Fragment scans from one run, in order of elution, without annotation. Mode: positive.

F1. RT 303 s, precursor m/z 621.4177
(120.9258,107)  (161.0939,97)  (168.1457,73)  (169.0931,72)  (227.1190,75)  (233.0418,68)  (263.9257,74)  (309.1466,83)  (335.2217,87)  (337.1025,215)  (365.1395,84)  (379.1109,70)  (381.1205,141)  (397.0651,69)  (404.1745,75)  (411.9864,67)  (495.1858,80)  (539.9688,93)  (543.2946,67)  (618.2902,88)  (618.3834,88)  (621.4167,999)

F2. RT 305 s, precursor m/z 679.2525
(119.0912,29)  (133.0829,23)  (166.9602,25)  (199.1318,28)  (217.0503,40)  (217.1027,25)  (245.1056,25)  (261.1147,27)  (336.1058,25)  (337.1041,649)  (337.2316,37)  (338.1127,133)  (339.1114,53)  (355.1895,23)  (365.1356,999)  (366.1346,188)  (367.1238,29)  (369.0882,40)  (389.2040,22)  (467.1581,30)  (658.2350,22)  (677.4337,30)

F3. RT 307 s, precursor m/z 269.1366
(81.0775,72)  (122.0513,71)  (206.9839,77)  (209.1542,106)  (211.1304,71)  (215.0171,34)  (222.1947,74)  (223.0230,106)  (235.1700,30)  (248.1234,37)  (251.1847,56)  (251.2153,59)  (255.0237,34)  (263.7807,79)  (267.1579,251)  (269.1331,999)

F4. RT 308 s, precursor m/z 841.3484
(179.0925,42)  (219.1067,37)  (221.1339,65)  (279.1712,132)  (339.1819,57)  (339.1993,69)  (340.1940,30)  (341.2019,37)  (421.1993,54)  (481.2234,53)  (541.2034,32)  (541.2477,70)  (601.2549,65)  (661.2681,52)  (661.2927,53)  (662.3098,37)  (721.3044,130)  (722.2995,58)  (781.3227,260)  (782.2461,46)  (782.3250,84)  (841.3459,999)

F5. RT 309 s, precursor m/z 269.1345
(137.1004,151)  (155.1143,135)  (165.0236,123)  (170.1561,118)  (175.1157,125)  (186.0384,93)  (189.1172,143)  (207.2241,133)  (211.2086,141)  (213.0453,153)  (223.2061,95)  (227.1349,128)  (227.1557,95)  (229.2155,135)  (239.0724,43)  (251.1550,93)  (253.1581,83)  (266.9996,141)  (267.1218,125)  (267.1622,238)  (269.1370,999)

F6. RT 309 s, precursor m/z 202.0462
(137.0170,122)  (181.0415,180)  (202.0473,999)

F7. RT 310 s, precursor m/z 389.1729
(95.0818,113)  (150.0625,98)  (154.9243,111)  (156.9170,102)  (171.0857,111)  (185.0803,125)  (190.9482,148)  (211.0978,327)  (222.1082,114)  (237.1456,95)  (249.1833,102)  (272.0702,130)  (277.0374,139)  (295.1030,122)  (303.1504,95)  (323.1251,98)  (331.2122,97)  (333.1002,95)  (341.1292,207)  (364.1486,218)  (371.2693,118)  (389.1686,999)

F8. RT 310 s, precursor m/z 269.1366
(101.0262,151)  (109.0989,151)  (123.1083,178)  (135.1075,151)  (149.0547,100)  (211.1356,116)  (215.1863,151)  (234.9508,143)  (244.0801,103)  (245.0410,138)  (251.1804,124)  (252.1941,135)  (252.2252,135)  (253.0963,157)  (263.0877,127)  (267.1170,205)  (267.1628,316)  (267.1994,170)  (269.1386,999)

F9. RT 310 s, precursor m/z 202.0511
(87.0189,104)  (87.0318,148)  (185.1151,83)  (202.0499,999)

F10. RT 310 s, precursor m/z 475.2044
(109.0500,206)  (123.1199,192)  (149.0229,332)  (149.0805,154)  (149.1330,185)  (163.0757,999)  (164.0870,475)  (181.1165,199)  (202.0534,245)  (211.1097,206)  (233.0813,304)  (234.1150,185)  (237.0340,203)  (238.0753,161)  (239.1296,203)  (261.1096,402)  (262.1186,265)  (284.1696,192)  (295.0894,164)  (459.2509,192)  (472.3159,178)  (473.1742,161)

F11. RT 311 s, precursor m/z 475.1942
(105.0318,392)  (131.0764,144)  (149.0257,203)  (149.0623,149)  (163.0422,370)  (163.0785,999)  (164.0782,458)  (221.1311,153)  (233.0714,124)  (234.0915,149)  (238.0369,156)  (265.0976,138)  (265.1508,120)  (296.1516,140)  (359.1329,113)  (415.2057,131)  (416.1808,117)  (431.0653,115)  (457.2299,144)  (457.2722,176)  (473.1169,169)  (473.2796,203)

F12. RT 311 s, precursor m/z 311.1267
(79.0349,173)  (99.0427,188)  (121.0634,161)  (141.0851,173)  (142.9400,155)  (149.0662,161)  (157.0876,213)  (165.0945,206)  (173.0862,216)  (186.1496,200)  (208.1412,149)  (217.0352,173)  (224.1432,176)  (233.1914,170)  (249.2458,194)  (253.1349,158)  (276.1395,185)  (280.1798,188)  (293.1938,173)  (293.2163,170)  (309.1985,377)  (311.1250,999)

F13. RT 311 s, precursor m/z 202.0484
(114.0970,28)  (145.0158,52)  (183.1139,144)  (202.0482,999)

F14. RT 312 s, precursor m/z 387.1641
(84.0487,179)  (136.9181,173)  (161.0869,188)  (165.1301,179)  (172.9447,270)  (189.0905,217)  (201.0831,132)  (221.1629,190)  (227.1162,132)  (269.0972,182)  (323.1258,146)  (341.1331,999)  (346.2065,144)  (359.1498,208)  (360.1377,152)  (361.1455,223)  (363.0505,161)  (364.1522,393)  (377.1492,249)  (382.0936,135)  (382.1240,226)  (382.1538,299)

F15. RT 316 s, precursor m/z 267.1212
(97.0248,691)  (123.0413,999)  (129.0725,794)  (141.1306,661)  (178.9471,661)  (197.8972,220)  (205.0336,646)  (221.1649,705)  (233.1582,867)  (249.1144,235)  (251.1820,940)  (265.0944,646)  (265.1435,382)  (265.1732,881)

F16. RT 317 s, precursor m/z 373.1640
(126.0993,316)  (149.0574,207)  (163.0685,472)  (165.0376,241)  (179.0723,778)  (183.0029,177)  (195.1409,211)  (201.1544,245)  (213.1141,272)  (239.0813,221)  (243.0894,241)  (245.1786,194)  (255.0849,245)  (260.1259,231)  (261.1145,377)  (281.1473,194)  (311.1329,194)  (330.0686,211)  (351.2134,224)  (353.2908,187)  (371.2807,364)  (373.1590,999)

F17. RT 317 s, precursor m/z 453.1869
(179.1499,656)  (197.1391,787)  (233.0898,747)  (235.0973,474)  (268.0918,646)  (278.2190,625)  (288.1522,636)  (291.1852,706)  (297.1991,565)  (299.2654,616)  (306.1714,625)  (309.1752,474)  (319.1905,505)  (319.2211,595)  (326.2542,464)  (331.2133,706)  (338.9696,555)  (403.2006,515)  (414.1587,484)  (419.2709,717)  (451.2027,555)  (451.2609,999)

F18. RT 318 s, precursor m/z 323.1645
(97.0239,132)  (145.0999,125)  (151.0717,98)  (159.0732,88)  (161.0552,118)  (161.0961,96)  (176.0907,344)  (177.0948,88)  (184.0891,118)  (199.1256,91)  (209.1178,108)  (210.0645,88)  (233.0944,115)  (233.1311,101)  (267.0807,105)  (269.1491,84)  (281.1568,93)  (289.1870,84)  (307.1538,84)  (307.1783,101)  (321.1115,999)  (323.1684,660)

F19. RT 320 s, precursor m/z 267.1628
(85.0372,528)  (101.0209,799)  (139.1125,514)  (163.0785,514)  (169.0962,585)  (169.1627,999)  (201.0469,600)  (206.1691,757)  (215.0209,228)  (231.0495,742)  (249.1546,728)  (249.2194,414)  (250.1927,285)  (253.0870,514)  (263.0791,243)  (265.1540,642)

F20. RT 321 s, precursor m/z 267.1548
(127.1121,135)  (149.1187,175)  (207.1338,205)  (209.0979,154)  (226.0883,103)  (238.1290,92)  (248.9980,92)  (249.1873,127)  (250.1770,122)  (251.1769,92)  (267.1563,999)

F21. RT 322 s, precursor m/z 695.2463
(91.0480,50)  (225.1652,58)  (248.1252,54)  (276.1119,51)  (289.1859,62)  (333.1956,74)  (335.2089,123)  (337.1078,537)  (338.1087,66)  (339.1220,68)  (355.1783,66)  (355.2871,72)  (365.1404,60)  (379.1141,686)  (380.1092,87)  (381.0182,65)  (381.1229,999)  (382.1320,348)  (383.1534,51)  (459.1339,55)  (476.2031,53)  (552.2881,58)

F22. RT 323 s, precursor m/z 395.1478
(99.0425,345)  (137.0856,309)  (145.0283,333)  (159.0469,309)  (183.0885,363)  (207.1773,333)  (223.1015,327)  (252.0939,279)  (260.1501,254)  (261.0999,285)  (265.0576,327)  (290.2094,272)  (295.2393,448)  (311.2368,266)  (333.2260,285)  (335.1805,412)  (364.2177,309)  (377.3188,339)  (379.2397,272)  (379.3463,321)  (393.1277,999)  (393.2945,400)

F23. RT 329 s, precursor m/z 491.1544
(105.0299,444)  (106.0377,87)  (149.0590,540)  (150.0590,102)  (160.9929,379)  (199.1443,112)  (208.1775,75)  (248.0775,93)  (249.0298,80)  (267.0470,194)  (279.2354,80)  (299.2497,78)  (327.0533,135)  (334.0952,999)  (335.0982,241)  (371.0071,77)  (371.0807,176)  (475.1068,278)  (475.3404,80)  (476.1133,181)  (487.5571,82)  (489.2896,97)

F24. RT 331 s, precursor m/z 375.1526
(105.0385,98)  (125.0936,61)  (149.0346,211)  (149.0602,999)  (150.0626,123)  (151.1022,71)  (181.1245,63)  (189.0984,83)  (205.1044,101)  (217.1199,95)  (225.1627,80)  (226.9651,61)  (232.1659,86)  (261.1125,68)  (263.2411,85)  (315.1104,71)  (315.2737,65)  (319.1045,173)  (356.2805,65)  (357.2547,90)  (373.0850,76)  (373.2422,63)

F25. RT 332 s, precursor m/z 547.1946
(149.0577,24)  (233.0746,137)  (234.0845,54)  (261.1205,41)  (311.1936,25)  (335.2122,35)  (337.0157,49)  (337.1035,999)  (337.2292,35)  (338.0461,39)  (338.1107,380)  (339.1073,61)  (463.1927,21)  (545.1723,92)  (545.3058,51)

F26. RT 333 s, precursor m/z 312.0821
(95.0857,187)  (98.1033,116)  (105.0358,335)  (123.1006,195)  (127.0958,113)  (128.1209,145)  (149.0563,999)  (150.0505,119)  (160.9829,166)  (197.0081,148)  (207.0608,137)  (212.9911,153)  (215.0211,237)  (275.1635,140)  (277.2018,142)  (277.2198,137)  (293.1152,177)  (293.1704,324)  (293.2163,256)  (293.2422,121)  (294.2117,132)  (299.0625,150)

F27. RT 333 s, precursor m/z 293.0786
(95.0858,70)  (104.0646,80)  (105.0950,25)  (113.0647,76)  (149.0542,94)  (149.1353,61)  (149.8815,23)  (165.0918,86)  (165.1207,43)  (175.1144,47)  (276.1416,61)  (276.1719,64)  (277.1998,47)  (278.9540,70)  (291.1907,108)  (293.0802,999)

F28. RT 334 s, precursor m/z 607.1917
(111.0678,89)  (233.1461,81)  (269.1437,110)  (272.1798,84)  (279.1785,100)  (281.1668,87)  (291.1955,192)  (293.1687,124)  (293.2498,105)  (295.0556,92)  (301.0873,83)  (337.0403,83)  (337.1053,999)  (338.1107,116)  (339.0966,92)  (339.2474,145)  (349.1699,80)  (365.1417,96)  (366.0847,87)  (471.2957,79)  (605.3690,138)  (607.1978,95)

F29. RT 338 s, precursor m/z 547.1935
(233.0796,120)  (337.1046,999)  (337.2195,37)  (338.1100,174)  (339.1140,50)  (370.1530,20)  (423.1552,34)  (426.7320,21)  (545.1710,47)

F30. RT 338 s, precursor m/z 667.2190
(205.0589,162)  (211.0553,236)  (215.0694,434)  (215.1019,241)  (229.0666,187)  (247.0868,244)  (261.1112,220)  (293.1340,165)  (321.2144,200)  (337.1086,999)  (337.2287,263)  (338.1152,269)  (353.0862,244)  (353.1470,294)  (354.0497,195)  (369.2010,283)  (371.2104,178)  (485.3776,165)  (511.1643,628)  (513.1641,162)  (649.2911,244)  (665.2617,173)

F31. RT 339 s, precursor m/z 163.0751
(105.0335,640)  (106.0330,73)  (163.0780,999)

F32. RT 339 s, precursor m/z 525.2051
(149.0661,45)  (157.0803,35)  (175.0542,38)  (205.0946,39)  (209.0716,39)  (211.0941,36)  (253.1400,99)  (261.0678,49)  (261.1152,165)  (283.1593,37)  (285.1330,45)  (293.1992,34)  (295.2207,45)  (305.0649,95)  (305.0978,276)  (337.0774,35)  (339.2116,35)  (403.1741,70)  (409.1361,113)  (523.2656,34)  (523.3004,36)  (525.2061,999)

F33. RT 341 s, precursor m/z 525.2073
(149.0564,72)  (157.0863,142)  (216.1552,62)  (253.1061,71)  (253.1448,163)  (261.0773,106)  (261.1075,206)  (265.2060,57)  (282.1307,75)  (283.0901,92)  (287.1696,57)  (295.1543,146)  (299.2294,68)  (305.0425,93)  (305.0982,251)  (306.0771,71)  (319.9049,70)  (327.2033,74)  (403.1613,157)  (476.3172,66)  (507.3469,70)  (525.2086,999)

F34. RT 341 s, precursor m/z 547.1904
(107.0847,56)  (149.0623,23)  (209.1317,22)  (213.0459,29)  (233.0369,29)  (233.0825,136)  (253.1423,37)  (294.1779,24)  (299.2119,26)  (308.1867,30)  (317.2054,24)  (327.3004,24)  (336.9675,28)  (337.1042,999)  (338.0681,31)  (338.1085,182)  (339.1133,32)  (343.2273,25)  (382.1980,31)  (411.3087,22)  (545.2952,43)  (545.3498,130)

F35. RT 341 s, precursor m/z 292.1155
(101.0210,426)  (123.0482,391)  (147.0872,739)  (149.0733,391)  (160.9962,747)  (163.0755,669)  (165.1295,999)  (174.9800,634)  (177.1020,678)  (181.0103,591)  (189.1407,469)  (189.1588,599)  (205.0125,434)  (249.0239,356)  (253.1331,469)  (253.1483,391)  (273.1711,452)  (274.1730,495)  (276.1806,356)  (285.0664,791)  (289.0656,469)  (290.0726,695)

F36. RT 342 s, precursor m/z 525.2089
(89.0591,41)  (117.0944,37)  (149.0587,37)  (157.0580,36)  (157.0820,40)  (197.0023,35)  (210.1241,35)  (254.1294,39)  (261.0979,146)  (262.1152,36)  (269.0992,51)  (277.2202,41)  (283.0685,34)  (305.1048,141)  (315.1187,41)  (337.1062,98)  (362.2355,39)  (397.2048,36)  (403.1224,56)  (409.1284,77)  (523.2230,61)  (525.2119,999)

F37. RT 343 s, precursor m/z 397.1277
(105.0238,150)  (107.0895,184)  (139.1141,192)  (149.0635,145)  (165.1621,140)  (173.0184,184)  (197.0058,125)  (209.1190,157)  (225.0028,115)  (241.0364,132)  (245.0798,999)  (246.0869,194)  (255.2136,130)  (279.1522,125)  (280.1487,140)  (282.2812,137)  (285.0590,135)  (343.2656,269)  (357.1483,135)  (387.1982,192)  (395.0129,169)  (395.1747,316)

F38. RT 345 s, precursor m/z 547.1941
(111.0452,26)  (149.0616,52)  (184.0644,38)  (213.0483,27)  (232.1062,29)  (233.0828,136)  (233.9590,26)  (245.1143,26)  (297.1241,28)  (331.1800,28)  (337.0186,53)  (337.1073,999)  (337.1512,32)  (338.1066,105)  (368.1970,28)  (390.1421,26)  (426.1771,27)  (468.1223,34)  (509.3899,27)  (545.1843,34)  (545.3039,29)  (545.3596,54)

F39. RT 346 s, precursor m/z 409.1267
(92.9459,79)  (112.0856,82)  (137.1374,100)  (149.1105,80)  (173.1395,110)  (195.1314,79)  (209.1165,70)  (222.0908,89)  (230.1494,70)  (235.1123,80)  (237.0782,70)  (241.1874,100)  (261.1058,74)  (265.0951,85)  (277.0586,68)  (342.8547,68)  (349.1339,82)  (388.3012,70)  (391.2934,70)  (407.1319,129)  (407.1500,179)  (409.1229,999)

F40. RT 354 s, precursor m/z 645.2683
(149.0603,999)  (197.1218,113)  (201.1135,104)  (315.1252,645)  (316.0928,140)  (316.1348,136)  (325.1550,139)  (329.2135,105)  (331.1486,407)  (333.1240,171)  (333.1617,177)  (333.2060,308)  (333.2708,109)  (337.1050,351)  (338.1085,139)  (347.1433,172)  (348.1709,144)  (372.1586,104)  (401.2341,118)  (405.1750,128)  (469.0726,126)  (625.4044,112)

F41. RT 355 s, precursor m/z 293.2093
(99.0754,715)  (177.1192,419)  (182.0268,530)  (182.0496,987)  (215.1242,691)  (218.1636,506)  (223.1295,715)  (239.1107,999)  (249.2070,530)  (253.1407,728)  (276.0514,715)  (285.1723,567)  (291.1785,580)  (291.2707,641)

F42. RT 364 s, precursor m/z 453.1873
(106.0346,79)  (133.0916,68)  (160.9882,104)  (173.1118,112)  (234.2073,63)  (249.0461,69)  (253.1678,86)  (263.2422,92)  (263.9815,65)  (287.1176,84)  (295.0635,96)  (311.0515,90)  (331.1111,76)  (331.1364,78)  (332.1656,65)  (359.1755,68)  (389.0938,82)  (391.2905,68)  (437.3481,74)  (451.2547,112)  (451.3037,89)  (453.1941,999)

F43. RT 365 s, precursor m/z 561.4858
(85.0989,514)  (87.0473,430)  (89.0566,465)  (95.0884,541)  (137.1303,430)  (149.0775,444)  (175.1005,416)  (197.1566,458)  (209.1013,451)  (221.1144,451)  (221.1916,666)  (247.1816,555)  (279.1747,562)  (283.1419,416)  (319.2254,430)  (357.2192,458)  (365.1347,749)  (371.2341,458)  (402.2646,493)  (523.3533,465)  (525.4587,472)  (559.3895,999)

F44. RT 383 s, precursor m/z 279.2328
(95.0774,116)  (97.0969,57)  (109.0870,89)  (113.0970,68)  (119.0837,71)  (121.0961,89)  (127.1120,44)  (135.1189,114)  (158.0829,72)  (163.1008,85)  (167.1029,49)  (183.1119,55)  (183.1394,250)  (184.1024,40)  (197.1322,57)  (235.2344,43)  (243.2180,49)  (251.1945,43)  (262.2262,51)  (263.1677,42)  (263.2496,62)  (279.2364,999)

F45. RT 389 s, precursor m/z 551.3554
(87.0393,39)  (107.0527,51)  (117.0891,52)  (121.1057,57)  (131.0666,46)  (133.0852,102)  (167.1417,39)  (171.0883,50)  (173.1436,40)  (177.1075,98)  (191.1828,70)  (279.2402,47)  (313.2013,44)  (315.2930,42)  (320.0631,51)  (371.2325,42)  (463.2391,43)  (515.3243,43)  (548.3578,55)  (549.2783,52)  (549.3232,40)  (551.3540,999)

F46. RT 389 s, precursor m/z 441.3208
(85.0960,110)  (109.0995,135)  (113.1331,146)  (121.0555,140)  (127.0761,109)  (133.0551,138)  (133.0808,324)  (149.0538,120)  (177.1150,200)  (195.1194,110)  (227.1520,107)  (231.1417,138)  (233.0851,131)  (275.1520,110)  (291.2227,120)  (300.1642,116)  (315.1791,408)  (329.2682,116)  (422.3590,144)  (439.2588,135)  (439.3615,150)  (441.3218,999)

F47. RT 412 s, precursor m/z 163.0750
(105.0345,795)  (163.0777,999)

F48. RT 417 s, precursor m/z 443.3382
(81.0661,26)  (93.0688,30)  (97.1081,31)  (149.0611,24)  (163.0796,31)  (169.0828,29)  (221.2271,27)  (229.1763,24)  (231.0373,25)  (231.1440,31)  (233.0732,58)  (257.1433,25)  (259.0360,38)  (263.1259,27)  (287.2099,28)  (315.1007,28)  (409.3335,28)  (423.3167,31)  (425.3829,53)  (427.2759,25)  (441.3121,81)  (443.3343,999)

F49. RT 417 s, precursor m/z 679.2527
(337.1061,495)  (338.1119,119)  (339.1145,27)  (355.2749,27)  (365.1362,999)  (366.0823,28)  (366.1417,226)  (367.1423,28)  (677.3394,24)  (677.3956,37)  (677.4820,238)

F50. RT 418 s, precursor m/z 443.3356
(95.0852,13)  (97.0665,12)  (121.0989,22)  (135.1196,12)  (177.1544,12)  (179.0661,16)  (195.0748,15)  (211.0104,11)  (233.0945,12)  (258.9857,13)  (259.0342,22)  (297.1431,12)  (315.0895,26)  (316.0971,15)  (333.0930,32)  (353.1941,14)  (389.1736,30)  (426.2936,14)  (427.3271,18)  (441.3126,22)  (441.3517,19)  (443.3341,999)

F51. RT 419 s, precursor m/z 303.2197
(88.9946,180)  (89.0242,468)  (91.0930,30)  (99.0064,202)  (145.0615,138)  (145.0860,999)  (146.0851,177)  (163.1561,166)  (191.1022,144)  (201.1532,589)  (202.1439,158)  (213.1678,42)  (219.1613,125)  (247.1466,116)

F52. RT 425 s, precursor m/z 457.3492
(118.0541,37)  (120.0660,44)  (161.1335,38)  (177.1246,33)  (189.1663,47)  (205.1567,51)  (233.1485,40)  (239.1328,57)  (247.1718,39)  (253.1580,46)  (267.1882,42)  (270.0769,36)  (270.2285,38)  (272.0586,34)  (417.3456,42)  (439.3368,37)  (441.3677,46)  (454.3242,52)  (455.2922,40)  (455.3374,45)  (455.3598,46)  (457.3495,999)

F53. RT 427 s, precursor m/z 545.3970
(101.1057,38)  (117.0599,36)  (117.0937,173)  (157.0917,52)  (175.1262,41)  (176.1373,41)  (187.1471,35)  (215.1492,62)  (215.1710,51)  (227.0618,36)  (233.0688,91)  (233.1814,46)  (261.0327,36)  (267.1238,59)  (273.1685,45)  (283.1692,37)  (291.2056,62)  (337.1010,528)  (338.1111,50)  (504.3122,43)  (543.3407,62)  (545.4029,999)

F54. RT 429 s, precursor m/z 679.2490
(127.1087,21)  (133.0491,29)  (243.0976,29)  (299.0159,23)  (337.0159,25)  (337.1038,570)  (338.1077,107)  (339.1198,24)  (365.0609,45)  (365.1358,999)  (365.2267,24)  (366.1343,249)  (367.1458,86)  (677.2381,25)  (677.4739,119)

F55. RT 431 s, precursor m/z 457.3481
(163.0612,69)  (189.1616,86)  (199.1286,54)  (227.1432,59)  (245.1532,59)  (250.1531,76)  (271.1306,54)  (271.1564,54)  (272.1459,60)  (272.2498,65)  (279.1868,74)  (285.2288,59)  (312.2716,86)  (340.1534,59)  (346.2477,60)  (421.3586,69)  (437.3271,58)  (439.3248,55)  (439.3630,76)  (440.3248,62)  (455.3227,105)  (457.3452,999)

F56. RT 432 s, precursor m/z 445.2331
(113.1366,88)  (125.1290,91)  (151.0973,84)  (163.0847,79)  (185.1376,94)  (211.1811,88)  (213.1637,83)  (221.0305,84)  (233.0809,234)  (259.0293,99)  (280.2085,76)  (286.9433,80)  (288.0030,86)  (290.2918,97)  (304.0223,76)  (315.2923,77)  (333.1026,145)  (381.3228,87)  (389.1669,188)  (425.3228,193)  (443.3188,472)  (445.2315,999)

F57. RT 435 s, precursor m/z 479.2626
(105.0330,474)  (131.0853,508)  (181.0034,431)  (191.1523,508)  (207.0970,767)  (225.1169,431)  (231.1312,379)  (233.0815,474)  (277.1128,431)  (321.1293,422)  (353.2605,396)  (387.3409,551)  (421.3328,405)  (423.1937,508)  (424.1938,569)  (459.2837,595)  (461.3151,396)  (462.2824,422)  (465.3683,672)  (477.2036,707)  (477.2504,999)  (477.3159,948)

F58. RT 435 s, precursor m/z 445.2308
(96.0867,142)  (161.1046,137)  (171.1377,150)  (173.0942,137)  (179.0619,137)  (228.2191,144)  (233.0674,212)  (239.1848,166)  (253.2225,148)  (259.0435,139)  (315.1007,171)  (316.1010,183)  (381.3328,164)  (383.3078,142)  (389.1419,244)  (390.0448,133)  (392.3526,219)  (409.3189,133)  (426.2500,154)  (427.3225,208)  (443.3348,651)  (445.2301,999)

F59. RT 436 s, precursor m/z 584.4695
(89.0557,70)  (125.1295,78)  (133.0829,297)  (177.1027,82)  (197.2197,91)  (234.0855,96)  (251.1736,71)  (255.1319,94)  (261.1072,71)  (267.1769,68)  (283.1434,88)  (285.1536,78)  (314.1178,66)  (359.2339,115)  (383.1616,87)  (491.2668,84)  (567.4502,429)  (568.4263,156)  (568.4502,183)  (581.4161,66)  (582.2815,87)  (584.4677,999)

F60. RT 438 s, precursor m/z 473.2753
(113.0217,670)  (159.0330,375)  (169.0860,467)  (185.0097,803)  (191.1787,386)  (203.0127,454)  (213.0064,340)  (213.0714,264)  (231.0138,927)  (232.0220,323)  (259.0810,294)  (287.0773,393)  (297.1370,327)  (299.2528,281)  (315.1458,613)  (343.1425,922)  (371.1763,386)  (371.2113,799)  (372.2120,251)  (411.3187,338)  (417.2200,436)  (471.3376,999)

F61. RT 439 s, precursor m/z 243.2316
(85.0998,175)  (95.0933,166)  (102.0757,58)  (149.1376,111)  (165.1049,131)  (187.1649,115)  (190.1735,35)  (243.2289,999)

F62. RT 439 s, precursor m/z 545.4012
(219.1446,28)  (233.0718,52)  (241.0390,46)  (246.1353,27)  (255.1666,28)  (255.2129,35)  (261.1154,35)  (278.0919,34)  (331.1945,32)  (336.9966,29)  (337.0995,260)  (338.1108,72)  (362.8831,32)  (377.2349,33)  (423.3489,29)  (445.3038,28)  (465.3323,55)  (467.3005,28)  (513.3471,28)  (527.3810,40)  (541.6989,29)  (545.4044,999)

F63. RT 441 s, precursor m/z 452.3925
(123.1208,62)  (151.0995,76)  (159.1047,86)  (173.1239,80)  (177.1128,71)  (186.1428,61)  (189.1237,70)  (197.1295,60)  (209.0665,76)  (219.2126,61)  (223.1093,64)  (239.0840,61)  (239.1559,282)  (241.2452,96)  (385.1739,60)  (417.2638,60)  (435.2945,71)  (435.3639,999)  (436.2907,58)  (436.3700,317)  (450.2639,77)  (450.2990,95)

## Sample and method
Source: Homo sapiens
Acquired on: maXis
Run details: treatment: decomposition of donor body outdoors; material: skin swab; extract: 80% methanol; method: reverse phase C18, positive ESI, maXis II; clinical group: deceased
Project: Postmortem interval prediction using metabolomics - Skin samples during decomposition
